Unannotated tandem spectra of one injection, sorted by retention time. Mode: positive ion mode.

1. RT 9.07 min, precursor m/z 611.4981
mz | Height
---: | ---:
355.055 | 14
356.166 | 23
417.339 | 12
418.432 | 56
524.421 | 18
526.387 | 6
535.248 | 11
543.321 | 8
546.445 | 25
553.444 | 16
554.434 | 100
557.688 | 10
558.425 | 54
565.183 | 7
576.477 | 7
579.429 | 7
593.470 | 40
594.417 | 29

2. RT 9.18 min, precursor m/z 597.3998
mz | Height
---: | ---:
219.174 | 100
597.394 | 10

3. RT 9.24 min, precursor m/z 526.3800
mz | Height
---: | ---:
104.107 | 44
105.110 | 16
184.073 | 100
185.077 | 39
186.077 | 28
508.366 | 14
526.376 | 37

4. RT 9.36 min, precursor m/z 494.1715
mz | Height
---: | ---:
165.203 | 5
277.206 | 6
309.233 | 5
342.283 | 5
405.182 | 8
409.322 | 6
420.031 | 9
433.351 | 5
434.351 | 7
435.436 | 9
436.476 | 10
445.172 | 9
458.559 | 7
462.371 | 11
475.440 | 36
476.386 | 100
477.245 | 25
485.535 | 22

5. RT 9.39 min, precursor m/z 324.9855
mz | Height
---: | ---:
123.056 | 11
125.058 | 9
163.118 | 11
165.093 | 8
181.199 | 8
193.075 | 10
219.112 | 7
223.165 | 10
251.210 | 10
263.246 | 9
265.232 | 11
266.194 | 12
267.108 | 8
268.088 | 7
279.254 | 14
289.185 | 13
306.101 | 19
307.164 | 100

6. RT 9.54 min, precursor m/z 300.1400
mz | Height
---: | ---:
125.998 | 9
142.086 | 19
155.956 | 10
166.000 | 5
167.926 | 6
191.126 | 10
193.070 | 5
199.008 | 11
212.254 | 12
218.975 | 6
242.005 | 15
254.195 | 10
258.834 | 6
265.225 | 11
269.328 | 5
271.005 | 8
282.178 | 81
283.125 | 100

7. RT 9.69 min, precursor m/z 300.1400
mz | Height
---: | ---:
151.013 | 6
165.031 | 10
167.040 | 18
167.891 | 15
171.042 | 15
198.039 | 12
200.062 | 7
211.206 | 9
212.877 | 6
225.128 | 16
240.098 | 22
242.181 | 17
257.221 | 14
258.191 | 8
261.984 | 9
265.110 | 8
282.319 | 100
283.121 | 57

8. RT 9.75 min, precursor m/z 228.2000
mz | Height
---: | ---:
97.049 | 3
151.067 | 3
175.097 | 39
193.088 | 95
210.246 | 20
211.130 | 100

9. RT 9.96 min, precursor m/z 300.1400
mz | Height
---: | ---:
98.055 | 6
114.156 | 4
136.995 | 7
168.051 | 9
176.072 | 12
186.815 | 7
208.976 | 5
210.975 | 6
223.081 | 4
226.081 | 21
239.989 | 4
253.145 | 4
266.029 | 4
268.128 | 4
270.084 | 5
282.098 | 38
283.179 | 100
285.882 | 5

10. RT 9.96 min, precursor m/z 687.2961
mz | Height
---: | ---:
198.992 | 20
331.086 | 22
387.149 | 65
388.152 | 4
519.110 | 13
575.172 | 73
576.176 | 7
631.234 | 100
632.239 | 10
687.297 | 25

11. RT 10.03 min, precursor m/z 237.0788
mz | Height
---: | ---:
104.133 | 45
104.913 | 25
108.981 | 4
121.055 | 8
159.142 | 7
163.146 | 17
171.129 | 8
178.033 | 5
179.167 | 22
181.015 | 4
195.157 | 10
196.002 | 14
219.268 | 100

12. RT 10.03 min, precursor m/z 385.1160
mz | Height
---: | ---:
149.045 | 11
163.060 | 100
181.071 | 18
237.079 | 5
281.051 | 26
297.046 | 5
299.061 | 16
385.117 | 4

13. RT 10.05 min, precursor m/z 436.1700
mz | Height
---: | ---:
163.061 | 13
165.057 | 8
237.079 | 76
238.080 | 30
239.076 | 100

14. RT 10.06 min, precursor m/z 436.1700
mz | Height
---: | ---:
237.083 | 10
238.157 | 4
239.087 | 18
387.068 | 100
417.987 | 3
419.017 | 24

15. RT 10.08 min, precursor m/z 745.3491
mz | Height
---: | ---:
184.003 | 24
309.152 | 3
347.105 | 4
401.236 | 9
445.294 | 11
639.502 | 4
659.991 | 8
669.419 | 4
682.173 | 4
685.477 | 22
686.497 | 16
687.386 | 100
689.435 | 3
726.948 | 13
727.579 | 63
728.561 | 34

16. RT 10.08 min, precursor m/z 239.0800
mz | Height
---: | ---:
58.082 | 10
89.080 | 14
120.997 | 13
122.999 | 5
133.075 | 48
153.081 | 10
177.145 | 36
179.010 | 6
180.939 | 6
185.142 | 5
193.060 | 18
195.027 | 7
203.111 | 29
207.094 | 22
208.016 | 3
221.108 | 100

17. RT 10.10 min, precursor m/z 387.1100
mz | Height
---: | ---:
149.045 | 12
151.041 | 5
163.060 | 100
164.060 | 15
165.057 | 51
181.071 | 20
182.070 | 3
183.068 | 10
239.075 | 3
281.052 | 6
282.051 | 4
283.048 | 27
299.040 | 4
299.066 | 3
301.059 | 20
387.115 | 6

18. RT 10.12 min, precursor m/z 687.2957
mz | Height
---: | ---:
198.992 | 17
331.086 | 20
387.148 | 62
519.110 | 12
575.172 | 69
631.234 | 100
687.297 | 25

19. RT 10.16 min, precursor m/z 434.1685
mz | Height
---: | ---:
237.061 | 29
385.060 | 100
417.000 | 25

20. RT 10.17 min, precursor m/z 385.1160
mz | Height
---: | ---:
149.045 | 10
163.060 | 100
181.071 | 18
237.079 | 4
281.051 | 23
297.046 | 5
299.062 | 14
385.117 | 3

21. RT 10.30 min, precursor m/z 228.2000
mz | Height
---: | ---:
97.117 | 3
109.050 | 3
151.115 | 3
175.095 | 38
193.118 | 94
210.181 | 16
211.124 | 100

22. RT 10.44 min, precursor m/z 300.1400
mz | Height
---: | ---:
123.120 | 10
136.007 | 9
167.093 | 12
188.004 | 12
194.000 | 13
201.102 | 8
211.209 | 7
212.056 | 56
225.193 | 19
240.029 | 57
245.173 | 12
254.093 | 11
256.098 | 13
264.317 | 8
265.099 | 18
272.282 | 15
282.193 | 77
283.166 | 100

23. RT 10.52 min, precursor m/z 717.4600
mz | Height
---: | ---:
191.107 | 12
410.141 | 4
532.145 | 8
588.276 | 4
643.260 | 4
644.324 | 31
698.869 | 5
700.338 | 100

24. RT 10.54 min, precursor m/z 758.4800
mz | Height
---: | ---:
146.982 | 3
184.073 | 38
281.052 | 4
341.018 | 3
575.427 | 100
699.419 | 75
699.913 | 6

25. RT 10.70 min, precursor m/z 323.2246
mz | Height
---: | ---:
123.028 | 11
151.048 | 6
165.051 | 8
178.974 | 11
193.112 | 9
207.216 | 7
208.985 | 24
223.088 | 7
235.106 | 24
262.193 | 16
263.095 | 36
265.152 | 14
277.177 | 15
281.275 | 7
287.198 | 13
295.238 | 11
305.078 | 100
306.130 | 9

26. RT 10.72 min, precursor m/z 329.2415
mz | Height
---: | ---:
123.077 | 46
136.950 | 46
181.075 | 22
182.991 | 62
186.096 | 20
187.195 | 28
195.126 | 16
197.072 | 59
215.077 | 16
253.004 | 61
255.163 | 100
268.298 | 93
269.190 | 39
283.190 | 21
297.222 | 24
310.363 | 19
311.183 | 97
312.275 | 21

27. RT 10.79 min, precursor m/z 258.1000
mz | Height
---: | ---:
103.046 | 3
126.164 | 3
138.015 | 6
168.050 | 8
176.142 | 4
181.959 | 8
198.123 | 14
199.031 | 7
201.021 | 13
202.182 | 6
212.028 | 20
213.196 | 20
216.224 | 5
223.234 | 13
226.274 | 4
228.254 | 4
240.291 | 53
241.209 | 100

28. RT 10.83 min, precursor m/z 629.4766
mz | Height
---: | ---:
323.182 | 13
337.200 | 28
345.045 | 11
351.162 | 24
377.229 | 10
489.263 | 10
499.170 | 15
541.329 | 13
544.031 | 38
545.173 | 45
565.897 | 12
569.196 | 28
571.154 | 29
585.265 | 22
597.394 | 17
610.508 | 26
611.466 | 100
612.515 | 22

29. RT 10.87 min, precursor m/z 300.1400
mz | Height
---: | ---:
109.961 | 12
131.103 | 9
137.095 | 28
167.920 | 6
169.100 | 10
180.174 | 22
199.118 | 7
211.128 | 7
223.968 | 6
239.220 | 16
240.276 | 11
242.183 | 10
252.306 | 18
254.104 | 7
255.246 | 8
281.182 | 12
282.194 | 26
283.108 | 100

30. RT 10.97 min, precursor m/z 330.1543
mz | Height
---: | ---:
127.136 | 7
186.043 | 40
187.089 | 12
197.975 | 6
207.151 | 100
238.123 | 6
244.840 | 14
249.107 | 6
253.173 | 7
256.152 | 7
268.249 | 59
269.259 | 13
270.288 | 13
272.184 | 27
284.202 | 11
311.241 | 8
312.294 | 28
313.169 | 54

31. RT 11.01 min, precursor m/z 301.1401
mz | Height
---: | ---:
123.084 | 7
168.831 | 6
171.083 | 3
183.071 | 6
197.074 | 3
211.149 | 3
227.253 | 5
235.196 | 2
240.256 | 68
241.174 | 5
245.137 | 5
249.230 | 4
255.142 | 9
259.012 | 5
269.166 | 3
273.121 | 12
283.226 | 9
301.143 | 100

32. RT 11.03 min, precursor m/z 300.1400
mz | Height
---: | ---:
109.068 | 8
114.078 | 12
125.045 | 19
138.097 | 11
148.144 | 4
149.083 | 11
201.243 | 7
212.158 | 14
217.179 | 15
226.182 | 12
239.912 | 27
241.017 | 17
242.176 | 21
264.192 | 13
265.210 | 8
268.228 | 6
282.330 | 71
283.205 | 100

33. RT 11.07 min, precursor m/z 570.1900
mz | Height
---: | ---:
371.120 | 11
372.088 | 8
373.083 | 29
505.027 | 4
520.474 | 11
521.098 | 100
552.582 | 5
553.380 | 8

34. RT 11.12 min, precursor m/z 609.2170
mz | Height
---: | ---:
387.153 | 6
435.393 | 7
449.113 | 6
477.428 | 8
479.262 | 6
524.306 | 6
535.293 | 7
541.124 | 8
546.681 | 7
548.620 | 9
549.289 | 11
551.348 | 22
573.489 | 14
575.263 | 8
577.203 | 11
590.695 | 25
591.437 | 100
592.396 | 24

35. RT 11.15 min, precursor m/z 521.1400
mz | Height
---: | ---:
281.049 | 19
282.067 | 9
283.081 | 26
299.012 | 5
300.194 | 3
301.149 | 4
502.501 | 7
503.440 | 7
505.068 | 100

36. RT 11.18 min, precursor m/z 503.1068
mz | Height
---: | ---:
147.066 | 32
149.045 | 95
167.055 | 10
221.084 | 25
239.095 | 8
281.051 | 100
299.061 | 60
326.966 | 31
341.018 | 23
344.976 | 38
359.028 | 14
415.037 | 53

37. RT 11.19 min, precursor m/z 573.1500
mz | Height
---: | ---:
513.357 | 1
554.352 | 1
573.147 | 100

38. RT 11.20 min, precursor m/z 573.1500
mz | Height
---: | ---:
295.195 | 11
375.055 | 14
376.103 | 12
383.265 | 10
443.255 | 9
477.333 | 15
485.507 | 11
512.740 | 10
513.366 | 13
523.556 | 38
524.202 | 42
537.492 | 19
541.321 | 13
554.284 | 22
555.464 | 100
556.319 | 21
563.985 | 71
564.913 | 9

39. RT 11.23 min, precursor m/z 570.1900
mz | Height
---: | ---:
371.147 | 13
372.292 | 8
373.085 | 22
520.356 | 11
521.103 | 100
552.753 | 6
553.412 | 14

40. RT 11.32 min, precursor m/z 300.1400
mz | Height
---: | ---:
106.120 | 20
123.975 | 22
139.989 | 27
168.188 | 20
182.004 | 17
183.063 | 13
195.970 | 18
210.076 | 11
211.103 | 22
212.052 | 14
212.930 | 14
221.921 | 19
226.041 | 13
240.135 | 27
258.062 | 30
265.118 | 55
282.264 | 100
283.148 | 100

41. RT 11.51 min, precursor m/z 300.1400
mz | Height
---: | ---:
98.941 | 4
111.085 | 6
114.109 | 10
142.095 | 6
162.135 | 5
168.183 | 15
179.190 | 9
195.035 | 7
197.023 | 6
220.112 | 6
240.258 | 5
240.946 | 9
254.279 | 52
258.252 | 8
265.257 | 8
282.296 | 43
283.262 | 100
294.044 | 8

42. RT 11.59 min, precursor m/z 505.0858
mz | Height
---: | ---:
109.101 | 5
123.082 | 3
123.117 | 4
133.085 | 4
142.949 | 4
147.066 | 9
149.045 | 27
164.920 | 4
262.965 | 7
343.131 | 3
371.164 | 5
385.179 | 15
400.984 | 100
418.994 | 31
435.132 | 3
466.071 | 3
487.395 | 3

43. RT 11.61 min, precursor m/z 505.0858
mz | Height
---: | ---:
417.261 | 3
445.327 | 4
469.367 | 4
486.320 | 7
487.357 | 23
488.926 | 100
496.878 | 26

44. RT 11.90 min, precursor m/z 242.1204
mz | Height
---: | ---:
123.110 | 5
140.170 | 7
156.921 | 4
159.162 | 4
160.027 | 5
165.158 | 7
182.049 | 68
183.223 | 17
183.917 | 4
185.152 | 4
196.085 | 21
200.127 | 23
201.128 | 5
205.966 | 5
207.157 | 8
208.250 | 4
224.156 | 100
225.171 | 43

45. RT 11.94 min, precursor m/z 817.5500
mz | Height
---: | ---:
219.098 | 10
576.181 | 100
632.242 | 100
688.342 | 15
800.607 | 6

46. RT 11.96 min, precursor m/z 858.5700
mz | Height
---: | ---:
291.126 | 18
518.427 | 25
668.459 | 13
758.409 | 21
760.416 | 13
761.330 | 15
773.279 | 100
797.727 | 15
798.587 | 34
799.544 | 23
800.762 | 15
802.583 | 47
815.432 | 13
822.492 | 34
837.894 | 14
839.949 | 39
840.571 | 100
841.454 | 44

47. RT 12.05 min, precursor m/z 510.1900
mz | Height
---: | ---:
237.079 | 100
238.080 | 37
239.076 | 75
313.094 | 4

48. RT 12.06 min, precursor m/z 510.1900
mz | Height
---: | ---:
237.065 | 16
238.071 | 7
239.056 | 15
460.272 | 9
461.075 | 100

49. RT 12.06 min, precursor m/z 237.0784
mz | Height
---: | ---:
113.087 | 6
115.024 | 4
121.112 | 6
137.137 | 5
141.145 | 8
145.102 | 14
149.185 | 7
160.198 | 5
163.132 | 13
171.006 | 5
179.803 | 4
195.026 | 26
201.145 | 3
207.105 | 8
208.138 | 6
219.149 | 100
223.104 | 7

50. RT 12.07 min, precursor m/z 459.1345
mz | Height
---: | ---:
149.045 | 4
163.060 | 20
181.071 | 3
221.084 | 12
237.079 | 100
239.095 | 3
281.051 | 6
285.010 | 4
299.062 | 4
355.070 | 11

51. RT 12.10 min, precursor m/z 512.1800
mz | Height
---: | ---:
237.079 | 44
238.080 | 31
239.076 | 100
240.077 | 25
241.072 | 24

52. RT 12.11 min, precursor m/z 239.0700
mz | Height
---: | ---:
89.105 | 12
113.083 | 5
132.963 | 26
137.056 | 4
143.125 | 16
151.071 | 12
177.207 | 9
181.213 | 11
189.182 | 6
193.228 | 6
195.193 | 9
198.077 | 8
206.824 | 5
211.174 | 9
221.092 | 100
222.132 | 10

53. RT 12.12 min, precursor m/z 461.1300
mz | Height
---: | ---:
149.045 | 6
163.060 | 28
164.059 | 4
165.057 | 9
181.071 | 5
221.084 | 10
222.085 | 4
223.081 | 9
237.079 | 100
238.080 | 36
239.076 | 82
281.051 | 4
283.048 | 6
287.007 | 4
301.058 | 5
355.070 | 4
357.068 | 17
373.062 | 3

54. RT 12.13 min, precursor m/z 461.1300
mz | Height
---: | ---:
163.010 | 6
237.042 | 96
238.083 | 46
239.044 | 100
357.028 | 3

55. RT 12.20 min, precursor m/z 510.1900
mz | Height
---: | ---:
237.079 | 100
238.080 | 33
239.076 | 75

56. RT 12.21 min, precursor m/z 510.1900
mz | Height
---: | ---:
237.091 | 13
238.133 | 6
239.065 | 15
460.234 | 7
461.100 | 100

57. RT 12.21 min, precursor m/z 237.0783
mz | Height
---: | ---:
83.101 | 14
104.108 | 46
109.142 | 7
133.014 | 6
171.115 | 10
177.093 | 13
179.148 | 34
181.156 | 8
191.108 | 12
195.193 | 19
209.102 | 4
219.239 | 100

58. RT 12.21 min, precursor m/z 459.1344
mz | Height
---: | ---:
149.045 | 4
163.060 | 18
181.071 | 3
221.084 | 12
237.079 | 100
239.095 | 3
281.051 | 6
285.009 | 4
299.061 | 3
355.070 | 10

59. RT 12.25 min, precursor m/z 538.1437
mz | Height
---: | ---:
104.107 | 100
125.000 | 3
184.073 | 19

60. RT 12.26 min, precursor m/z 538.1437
mz | Height
---: | ---:
453.083 | 10
478.228 | 9
479.455 | 5
480.236 | 3
505.113 | 7
519.434 | 16
520.800 | 100
521.483 | 6
529.166 | 6

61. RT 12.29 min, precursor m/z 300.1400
mz | Height
---: | ---:
106.139 | 14
114.038 | 16
124.093 | 10
154.077 | 16
163.063 | 11
164.928 | 10
168.077 | 35
169.031 | 12
174.066 | 10
175.186 | 11
214.751 | 8
226.194 | 8
236.111 | 8
240.006 | 40
254.178 | 30
255.320 | 19
257.995 | 40
283.180 | 100

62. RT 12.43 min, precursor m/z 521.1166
mz | Height
---: | ---:
264.293 | 15
280.923 | 12
298.937 | 9
357.180 | 10
366.430 | 10
385.172 | 8
417.105 | 7
419.396 | 6
433.300 | 4
435.985 | 7
439.123 | 4
461.325 | 15
463.003 | 11
475.393 | 5
485.310 | 8
502.437 | 100
503.361 | 77
504.247 | 20

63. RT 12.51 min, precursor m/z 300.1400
mz | Height
---: | ---:
84.116 | 20
112.081 | 24
114.090 | 15
123.089 | 19
124.117 | 11
139.981 | 32
195.180 | 12
209.114 | 15
211.209 | 24
212.142 | 33
213.027 | 17
221.970 | 29
226.113 | 10
240.005 | 43
242.119 | 31
254.139 | 40
255.195 | 12
283.188 | 100

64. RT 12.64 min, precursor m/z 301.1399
mz | Height
---: | ---:
97.038 | 2
123.131 | 4
138.088 | 2
159.189 | 2
169.139 | 2
197.203 | 2
209.098 | 2
215.231 | 4
241.300 | 10
245.217 | 14
255.214 | 11
257.067 | 2
259.290 | 2
269.187 | 2
273.024 | 2
283.191 | 14
284.072 | 2
301.139 | 100

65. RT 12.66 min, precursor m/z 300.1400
mz | Height
---: | ---:
72.035 | 13
114.102 | 22
128.059 | 16
133.112 | 14
158.974 | 26
168.035 | 17
198.059 | 12
208.026 | 39
221.158 | 15
242.024 | 16
243.119 | 13
256.182 | 20
258.151 | 15
264.106 | 22
265.152 | 18
268.206 | 18
282.060 | 59
283.109 | 100

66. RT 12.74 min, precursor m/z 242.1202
mz | Height
---: | ---:
110.086 | 8
124.061 | 6
154.115 | 10
164.122 | 8
168.118 | 17
171.162 | 6
180.203 | 6
182.086 | 71
183.110 | 17
184.080 | 23
192.186 | 13
196.109 | 28
200.133 | 10
207.148 | 14
213.092 | 6
221.126 | 14
224.272 | 100
225.130 | 67

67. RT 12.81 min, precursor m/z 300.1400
mz | Height
---: | ---:
110.005 | 7
114.094 | 10
127.996 | 17
179.096 | 9
200.128 | 7
208.055 | 6
211.030 | 7
214.169 | 7
214.958 | 8
240.122 | 16
241.193 | 15
254.218 | 28
258.017 | 8
259.005 | 9
268.764 | 10
282.140 | 34
283.151 | 53
300.140 | 100

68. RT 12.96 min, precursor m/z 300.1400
mz | Height
---: | ---:
93.061 | 7
112.023 | 14
142.107 | 7
200.066 | 7
207.006 | 14
211.215 | 10
212.127 | 8
214.781 | 11
218.867 | 9
226.080 | 9
236.068 | 9
240.111 | 11
241.998 | 12
258.980 | 8
265.057 | 6
281.201 | 8
282.253 | 46
283.178 | 100

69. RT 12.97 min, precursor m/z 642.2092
mz | Height
---: | ---:
192.820 | 5
209.946 | 5
223.063 | 14
237.079 | 43
266.998 | 14
281.050 | 23
285.010 | 17
299.062 | 12
308.043 | 5
341.018 | 13
342.424 | 5
353.892 | 5
355.070 | 100
359.031 | 6
371.100 | 7
374.340 | 5
441.946 | 6
443.989 | 6

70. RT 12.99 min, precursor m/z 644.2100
mz | Height
---: | ---:
144.173 | 15
144.886 | 16
237.079 | 53
239.076 | 28
281.053 | 20
355.070 | 80
356.068 | 36
357.067 | 100
396.149 | 21
446.925 | 14
509.079 | 22
590.297 | 20
615.587 | 17

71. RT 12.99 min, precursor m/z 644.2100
mz | Height
---: | ---:
223.092 | 8
224.094 | 4
225.055 | 6
354.978 | 21
356.047 | 10
357.032 | 26
371.068 | 19
372.065 | 15
373.051 | 28
445.069 | 7
446.168 | 6
447.116 | 22
459.345 | 5
579.142 | 8
593.906 | 15
595.049 | 100
609.033 | 20
626.388 | 4

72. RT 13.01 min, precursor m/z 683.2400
mz | Height
---: | ---:
371.192 | 31
428.227 | 21
452.959 | 25
547.386 | 34
553.444 | 23
584.991 | 20
598.086 | 62
623.226 | 50
624.691 | 29
625.324 | 37
627.317 | 79
635.227 | 19
647.192 | 30
655.542 | 20
664.631 | 37
665.544 | 100
666.452 | 24
675.057 | 21

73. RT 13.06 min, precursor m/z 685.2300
mz | Height
---: | ---:
327.322 | 10
416.267 | 13
430.203 | 33
440.335 | 13
570.568 | 20
590.620 | 14
600.122 | 41
601.195 | 14
611.589 | 13
625.325 | 29
626.288 | 19
627.536 | 30
629.385 | 20
641.448 | 14
649.468 | 27
666.932 | 16
667.673 | 74
668.671 | 100

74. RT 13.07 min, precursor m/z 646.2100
mz | Height
---: | ---:
357.151 | 21
358.045 | 10
359.050 | 11
372.050 | 8
373.025 | 28
374.126 | 14
374.976 | 19
447.004 | 6
448.148 | 10
449.054 | 15
581.151 | 9
583.362 | 5
588.277 | 8
595.394 | 9
596.985 | 100
611.196 | 18
629.396 | 10
637.540 | 9

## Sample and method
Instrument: LTQ Velos ETD
Sample: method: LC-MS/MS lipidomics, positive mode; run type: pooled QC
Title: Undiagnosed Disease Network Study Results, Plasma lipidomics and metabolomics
